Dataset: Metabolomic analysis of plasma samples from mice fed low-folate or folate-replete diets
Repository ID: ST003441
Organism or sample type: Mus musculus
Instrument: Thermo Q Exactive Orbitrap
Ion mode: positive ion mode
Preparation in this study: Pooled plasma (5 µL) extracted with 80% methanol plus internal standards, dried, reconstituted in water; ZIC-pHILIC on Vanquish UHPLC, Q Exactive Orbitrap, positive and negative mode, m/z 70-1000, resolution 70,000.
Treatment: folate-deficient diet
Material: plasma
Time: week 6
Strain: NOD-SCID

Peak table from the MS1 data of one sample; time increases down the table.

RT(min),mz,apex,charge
2.43,221.199,6.4e5,-
2.43,221.074,1.5e5,-
2.45,156.102,2.7e5,-
2.45,219.095,1.5e5,-
2.45,123.092,1.4e5,-
2.47,181.026,9.0e5,-
2.47,221.026,4.8e5,-
2.47,86.096,2.4e5,-
2.47,338.341,2.3e5,-
2.47,90.066,2.1e5,-
2.47,185.081,2.1e5,-
2.47,838.627,1.9e5,-
2.47,702.561,1.7e5,-
2.47,143.082,1.6e5,-
2.49,128.107,4.0e5,-
2.49,146.118,1.8e5,-
2.49,744.553,1.7e5,-
2.49,315.174,1.4e5,-
2.51,138.091,1.1e6,-
2.51,212.105,2.8e5,-
2.51,627.534,2.3e5,-
2.51,171.076,2.3e5,-
2.51,99.055,1.9e5,-
2.51,87.175,1.9e5,-
2.51,836.545,1.6e5,-
2.51,815.632,1.6e5,-
2.51,124.076,1.3e5,-
2.51,537.167,1.1e5,-
2.53,369.351,6.4e5,-
2.53,218.085,2.1e5,-
2.53,161.092,1.9e5,-
2.53,746.568,1.5e5,-
2.53,314.180,1.3e5,-
2.53,139.050,1.3e5,-
2.53,284.331,1.0e5,-
2.55,135.107,2.8e5,-
2.55,900.798,1.4e5,-
2.57,193.042,2.6e5,-
2.57,912.479,1.8e5,-
2.57,163.079,1.6e5,-
2.57,219.196,1.2e5,-
2.59,434.335,1.3e5,-
2.61,105.954,1.7e5,-
2.61,122.027,1.5e5,-
2.63,430.380,1.2e5,-
2.63,98.984,1.1e5,-
2.65,168.123,6.6e5,-
2.65,240.106,4.4e5,-
2.65,204.186,3.1e5,-
2.65,152.071,3.0e5,-
2.65,238.112,2.5e5,-
2.65,242.103,1.7e5,-
2.65,184.133,1.6e5,-
2.65,168.066,1.2e5,-
2.65,685.202,1.1e5,-
2.65,139.112,1.1e5,-
2.66,100.076,6.6e5,-
2.66,244.191,3.9e5,-
2.66,251.037,3.3e5,-
2.66,176.071,1.8e5,-
2.66,238.002,1.4e5,-
2.68,227.183,1.6e5,-
2.68,187.097,1.4e5,-
2.68,199.169,1.4e5,-
2.68,731.604,1.2e5,-
2.68,371.315,9.5e4,-
2.70,240.061,4.2e5,-
2.70,135.097,2.3e5,-
2.70,239.066,1.9e5,-
2.70,243.134,1.8e5,-
2.70,570.353,1.5e5,-
2.70,830.566,1.4e5,-
2.70,123.081,1.1e5,-
2.70,236.073,1.1e5,-
2.72,195.085,5.0e5,-
2.72,131.070,3.0e5,-
2.72,116.034,1.6e5,-
2.72,690.617,1.6e5,-
2.72,138.066,1.4e5,-
2.72,193.159,1.3e5,-
2.72,208.108,1.2e5,-
2.74,112.087,1.3e6,-
2.74,132.102,9.9e5,-
2.74,76.039,6.7e5,-
2.74,122.071,3.0e5,-
2.74,110.071,2.8e5,-
2.74,125.082,2.6e5,-
2.74,254.058,2.4e5,-
2.74,137.082,2.4e5,-
2.74,101.071,2.2e5,-
2.74,447.346,1.9e5,-
2.74,167.107,1.5e5,-
2.74,84.056,1.4e5,-
2.74,97.076,1.3e5,-
2.74,109.076,1.3e5,-
2.74,180.102,1.2e5,-
2.74,84.620,1.1e5,-
2.76,238.063,1.1e6,-
2.76,221.036,4.3e5,-
2.76,202.166,4.3e5,-
2.76,898.783,1.6e5,-
2.78,202.169,1.1e6,-
2.78,127.039,1.0e6,-
2.78,203.177,4.2e5,-
2.78,212.085,3.0e5,-
2.78,904.589,1.7e5,-
2.78,199.108,1.6e5,-
2.78,136.062,1.4e5,-
2.78,228.134,1.3e5,-
2.78,184.097,1.3e5,-
2.78,120.056,1.3e5,-
2.78,151.087,1.2e5,-
2.78,212.174,1.1e5,-
2.80,160.097,7.2e5,-
2.80,181.097,6.4e5,-
2.80,85.065,4.7e5,-
2.80,135.096,3.6e5,-
2.80,88.039,3.0e5,-
2.80,135.060,1.9e5,-
2.80,211.108,1.8e5,-
2.80,253.191,1.7e5,-
2.80,212.013,1.5e5,-
2.80,136.100,1.5e5,-
2.80,136.087,1.4e5,-
2.80,796.582,1.3e5,-
2.80,175.090,1.1e5,-
2.80,82.065,1.1e5,-
2.82,118.086,1.2e6,-
2.82,202.173,1.1e6,-
2.82,102.091,1.0e6,-
2.82,186.076,5.1e5,-
2.82,203.178,4.5e5,-
2.82,246.187,2.8e5,-
2.82,111.055,2.7e5,-
2.82,202.253,2.7e5,-
2.82,123.117,2.3e5,-
2.82,290.269,1.8e5,-
2.82,197.092,1.3e5,-
2.82,136.108,9.8e4,-
2.84,227.072,2.3e5,-
2.84,872.767,2.0e5,-
2.84,86.951,1.8e5,-
2.84,125.107,1.6e5,-
2.84,115.075,1.5e5,-
2.84,173.137,1.3e5,-
2.86,245.095,1.1e6,1
2.86,116.071,1.1e6,-
2.86,205.090,6.1e5,-
2.86,249.185,1.6e5,-
2.86,758.220,1.5e5,-
2.86,848.768,1.4e5,-
2.86,137.071,1.0e5,-
2.86,139.112,9.9e4,-
2.88,127.087,1.3e5,-
2.88,353.207,1.2e5,-
2.88,173.117,1.0e5,-
2.90,124.059,1.2e6,-
2.90,175.087,1.1e6,-
2.90,202.257,5.3e5,-
2.90,208.155,3.2e5,-
2.90,139.087,2.5e5,-
2.90,243.134,2.1e5,-
2.90,242.042,1.9e5,-
2.90,84.620,1.1e5,-
2.90,202.204,1.0e5,-
2.92,85.065,4.4e5,-
2.92,178.108,1.5e5,-
2.92,218.085,1.4e5,-
2.92,169.086,1.3e5,-
2.92,184.133,1.3e5,-
2.92,109.076,1.1e5,-
2.92,391.961,1.1e5,-
2.94,217.107,6.4e5,-
2.94,284.295,1.2e5,-
2.96,206.175,4.6e5,-
2.96,272.150,1.9e5,-
2.96,144.102,1.5e5,-
2.96,912.480,1.3e5,-
2.96,394.189,1.1e5,-
2.96,828.550,9.8e4,-
2.96,89.618,9.8e4,-
2.98,402.212,6.3e5,-
2.98,127.050,5.8e5,-
2.98,422.097,4.5e5,-
2.98,79.041,2.3e5,-
2.98,155.082,2.2e5,-
2.98,83.049,2.1e5,-
2.98,226.107,1.6e5,-
2.98,190.098,1.6e5,-
2.98,233.092,1.4e5,-
2.98,146.063,1.4e5,-
2.98,174.058,1.3e5,-
2.98,90.066,1.3e5,-
2.98,430.380,1.2e5,-
2.98,79.021,1.1e5,-
2.98,133.032,1.0e5,-
3.00,251.103,1.0e6,1
3.00,80.049,3.4e5,-
3.00,146.060,2.1e5,-
3.00,164.082,1.8e5,-
